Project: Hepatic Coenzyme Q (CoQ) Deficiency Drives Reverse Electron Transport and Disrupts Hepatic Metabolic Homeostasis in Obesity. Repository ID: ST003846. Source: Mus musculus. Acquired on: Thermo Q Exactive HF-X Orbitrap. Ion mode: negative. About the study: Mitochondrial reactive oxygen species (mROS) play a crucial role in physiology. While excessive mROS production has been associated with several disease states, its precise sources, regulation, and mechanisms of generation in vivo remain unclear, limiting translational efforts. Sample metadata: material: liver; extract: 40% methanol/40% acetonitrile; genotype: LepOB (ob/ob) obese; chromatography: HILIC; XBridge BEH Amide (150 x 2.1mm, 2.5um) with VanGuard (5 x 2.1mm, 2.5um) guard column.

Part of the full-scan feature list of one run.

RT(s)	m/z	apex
7	290.971	2.7e4
7	352.929	1.7e4
10	118.970	2.1e4
11	173.958	3.7e4
14	76.970	8.8e4
14	105.955	6.5e4
16	381.010	7.2e4
16	456.996	3.4e4
16	414.985	3.4e4
16	421.002	2.5e4
16	140.925	1.9e4
16	135.971	1.7e4
16	141.109	1.6e4
16	328.985	1.6e4
17	181.917	3.8e4
17	263.013	2.0e4
19	232.979	3.0e4
19	100.986	1.6e4
21	232.925	1.9e4
22	76.970	1.1e5
22	132.982	9.8e4
22	178.945	8.8e4
22	246.981	5.4e4
22	173.958	4.7e4
22	114.920	4.4e4
22	174.955	3.3e4
22	195.906	3.2e4
22	404.971	2.9e4
22	141.047	2.5e4
22	286.974	2.2e4
22	217.061	2.2e4
22	304.918	2.0e4
22	375.996	1.8e4
22	416.976	1.7e4
22	238.757	1.7e4
23	154.948	1.1e5
23	95.980	4.0e4
23	114.902	1.9e4
30	99.007	1.4e5
30	236.953	2.7e4
32	180.943	2.1e4
32	140.987	1.9e4
33	82.030	6.9e4
41	140.986	2.4e4
50	158.910	7.5e4
50	114.921	5.6e4
53	160.908	3.7e4
56	236.759	6.5e4
56	180.943	2.4e4
60	234.762	2.1e5
61	112.923	1.5e5
63	158.911	7.7e4
63	196.995	4.4e4
64	498.931	1.7e5
64	117.929	5.6e4
64	114.934	2.3e4
64	208.935	2.3e4
64	99.926	1.6e4
66	489.278	1.8e5
66	697.507	1.8e5
66	673.507	1.5e5
66	473.283	1.4e5
66	723.523	1.0e5
66	647.490	8.0e4
66	671.490	5.3e4
66	143.916	2.4e4
67	819.521	1.8e5
67	313.079	1.6e5
67	298.979	1.6e5
67	623.490	1.3e5
67	421.227	1.2e5
67	443.248	1.1e5
67	725.539	9.6e4
67	299.109	6.5e4
67	375.182	6.0e4
67	701.539	4.3e4
67	250.145	4.2e4
67	91.022	3.4e4
67	309.223	3.3e4
68	389.291	1.7e5
68	325.185	1.3e5
68	625.506	1.1e5
68	96.960	1.1e5
68	318.980	1.0e5
68	311.169	9.7e4
68	437.291	9.6e4
68	331.192	8.8e4
68	417.323	5.9e4
68	105.961	5.8e4
68	361.166	4.6e4
68	477.359	4.3e4
68	314.078	4.1e4
68	205.160	3.9e4
68	312.731	3.2e4
68	244.807	3.1e4
68	297.047	2.9e4
68	79.957	2.7e4
68	315.076	2.6e4
68	246.805	2.2e4
68	452.259	2.0e4
